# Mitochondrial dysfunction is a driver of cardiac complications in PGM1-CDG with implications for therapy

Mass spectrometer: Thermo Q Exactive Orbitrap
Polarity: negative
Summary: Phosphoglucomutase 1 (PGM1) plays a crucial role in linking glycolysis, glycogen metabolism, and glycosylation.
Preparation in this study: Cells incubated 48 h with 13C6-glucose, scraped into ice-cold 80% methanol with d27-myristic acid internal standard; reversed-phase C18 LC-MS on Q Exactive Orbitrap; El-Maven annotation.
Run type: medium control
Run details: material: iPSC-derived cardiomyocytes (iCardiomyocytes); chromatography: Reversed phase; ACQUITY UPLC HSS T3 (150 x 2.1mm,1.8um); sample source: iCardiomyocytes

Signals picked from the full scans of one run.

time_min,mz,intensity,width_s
22.38,227.176,1.9e6,29
22.38,382.257,4.6e5,19
22.38,207.150,4.0e5,21
22.39,330.228,3.8e5,20
22.40,116.929,1.0e7,21
22.40,168.989,1.5e6,10
22.40,212.979,8.2e5,10
22.40,510.329,5.9e5,17
22.41,307.112,1.7e6,12
22.42,201.124,1.5e6,16
22.43,226.108,5.9e5,65
22.44,231.171,1.0e6,19
22.45,125.061,2.5e6,46
22.49,274.129,5.6e5,31
22.50,223.020,2.0e6,173
22.53,305.022,4.9e5,96
22.55,314.269,9.9e5,15
22.57,182.082,4.2e5,27
22.58,237.161,1.0e6,17
22.61,196.134,1.4e7,13
22.61,213.124,1.1e6,13
22.62,254.085,9.1e5,17
22.66,141.092,6.5e6,21
22.66,256.119,9.9e5,16
22.67,274.202,2.2e6,32
22.68,270.080,4.7e5,13
22.68,269.187,4.6e5,28
22.68,255.171,4.1e5,32
22.70,369.275,3.9e5,21
22.76,278.176,5.0e5,19
22.77,270.243,7.2e6,21
22.77,260.150,6.1e6,15
22.77,131.035,1.4e6,16
22.77,242.176,5.9e5,22
22.78,185.130,1.8e6,16
22.78,209.130,5.3e5,19
22.79,224.166,8.0e5,18
22.81,284.186,3.4e6,14
22.82,228.160,1.0e7,23
22.82,284.223,7.6e6,18
22.82,214.145,6.4e6,4
22.82,302.197,5.7e5,59
22.86,183.103,2.4e6,14
22.87,139.113,4.1e5,13
22.89,113.061,1.3e6,16
22.89,278.116,9.6e5,14
22.91,214.145,1.2e7,13
22.91,242.140,7.7e6,17
22.91,302.160,1.5e6,14
22.91,164.108,7.6e5,16
22.91,402.249,4.3e5,12
22.91,258.134,2.8e6,17
22.91,210.077,2.1e6,13
22.91,356.207,1.3e6,16
22.91,153.056,9.9e5,17
22.91,330.155,6.0e5,13
22.94,499.412,4.0e5,21
22.97,73.030,2.5e6,4
22.98,149.061,3.7e5,13
22.99,307.112,1.1e7,12
22.99,343.259,1.7e6,15
22.99,285.254,6.1e5,29
22.99,288.145,5.8e5,16
22.99,230.176,5.7e5,27
23.00,365.117,3.1e6,12
23.00,270.134,2.5e6,24
23.00,351.101,1.4e6,10
23.00,229.134,6.9e5,10
23.00,328.049,3.8e5,16
23.01,373.083,5.2e5,9
23.02,471.271,5.6e5,13
23.02,441.333,4.3e5,42
23.03,156.139,1.0e6,14
23.03,427.318,6.1e5,20
23.04,116.929,9.3e6,23
23.04,170.119,3.6e6,26
23.04,229.127,3.0e6,13
23.05,197.138,2.4e6,18
23.05,422.302,5.8e5,13
23.06,287.197,7.7e5,24
23.06,168.139,7.1e5,15
23.06,115.919,6.4e5,5
23.06,441.261,5.0e5,10
23.07,73.030,1.1e7,14
23.07,455.276,3.6e6,9
23.07,447.248,9.3e5,7
23.07,566.418,5.3e5,15
23.07,509.324,4.3e5,13
23.08,399.322,1.2e7,21
23.08,294.132,4.8e6,13
23.08,422.203,2.4e6,13
23.08,441.297,1.7e6,13
23.08,457.292,4.8e5,12
23.08,496.376,4.0e5,11
23.09,425.265,7.4e6,9
23.09,511.339,2.3e6,12
23.09,371.254,7.6e5,14
23.09,375.278,6.7e5,20
23.09,376.135,5.5e5,14
23.10,552.438,3.9e6,11
23.10,385.306,1.1e6,24
23.10,499.303,5.3e5,23
23.10,498.318,4.7e5,13
23.10,372.238,4.6e5,14
23.10,74.033,4.5e5,12
23.10,213.126,4.5e5,12
23.12,339.301,2.6e6,21
23.14,546.228,9.4e5,8
23.15,192.049,1.3e7,10
23.15,159.103,1.1e7,73
23.15,289.101,2.6e6,10
23.15,240.124,2.1e6,58
23.15,667.190,1.6e6,6
23.15,433.017,1.1e6,7
23.15,415.094,8.1e5,8
23.15,340.304,5.7e5,20
23.15,689.172,5.5e5,7
23.15,127.077,8.0e6,20
23.15,285.182,8.9e5,31
23.15,147.030,7.1e5,69
23.16,212.124,6.5e5,7
23.16,165.056,5.2e5,11
23.17,209.080,4.0e5,18
23.18,128.108,6.8e6,3
23.18,212.136,5.0e5,13
23.18,413.338,3.7e5,24
23.20,226.138,8.9e5,5
23.21,353.280,8.7e6,21
23.21,464.105,4.6e5,28
23.21,483.308,4.3e5,15
23.22,116.929,1.1e7,67
23.22,238.145,3.6e6,21
23.22,220.134,7.4e5,14
23.23,209.106,1.0e6,18
23.23,286.129,5.1e5,36
23.24,353.048,5.6e6,9
23.25,439.281,5.4e6,8
23.25,461.263,8.6e5,9
23.25,354.064,6.8e5,9
23.25,226.155,6.5e5,5
23.26,201.113,2.5e6,14
23.26,566.455,2.3e6,10
23.26,227.142,1.8e6,15
23.26,298.165,1.6e6,20
23.26,580.434,9.6e5,9
23.26,497.323,6.6e5,15
23.26,560.244,6.2e5,7
23.26,386.273,5.3e5,14
23.26,582.226,5.1e5,8
23.26,401.265,5.0e5,13
23.26,471.308,4.6e5,10
23.26,99.009,3.9e5,7
23.27,308.147,7.2e6,16
23.27,322.132,9.7e5,14
23.27,388.270,5.3e5,15
23.27,436.318,3.9e5,16
23.28,469.292,1.8e6,17
23.28,513.319,5.7e5,18
23.29,255.143,3.3e6,14
23.29,385.270,2.3e6,16
23.29,328.249,1.0e6,16
23.29,465.297,7.8e5,11
23.29,97.030,4.6e5,15
23.29,555.330,4.0e5,10
23.29,229.152,3.9e5,15
23.29,326.069,3.8e5,14
23.30,436.219,3.9e6,16
23.30,475.279,2.2e6,12
23.30,439.318,7.6e5,17
23.30,386.254,5.9e5,15
23.30,248.165,4.1e5,24
23.30,481.328,4.0e5,13
23.31,226.140,2.6e6,14
23.31,526.358,7.3e5,14
23.31,226.134,5.0e5,13
23.32,192.139,8.7e5,47
23.32,390.150,7.7e5,17
23.33,282.134,9.2e5,13
23.33,244.119,7.4e5,19
23.33,482.295,7.0e5,11
23.33,476.282,6.1e5,11
23.33,507.344,5.5e5,15
23.33,271.138,4.6e5,9
23.34,270.243,6.0e6,17
23.34,527.407,5.4e5,13
23.36,525.355,2.6e6,15
23.36,481.292,1.9e6,14
23.37,256.119,8.1e5,14
23.37,210.114,6.9e5,66
23.37,300.145,5.7e5,56
23.40,528.329,5.9e5,17
23.40,438.286,5.6e5,13
23.41,313.213,2.0e6,16
23.41,224.093,4.3e5,16
23.41,468.345,4.1e5,16
23.41,99.009,3.7e5,7
23.42,450.297,6.6e5,14
23.42,164.084,5.7e5,14
23.43,314.197,1.3e6,21
23.44,271.155,2.2e6,17
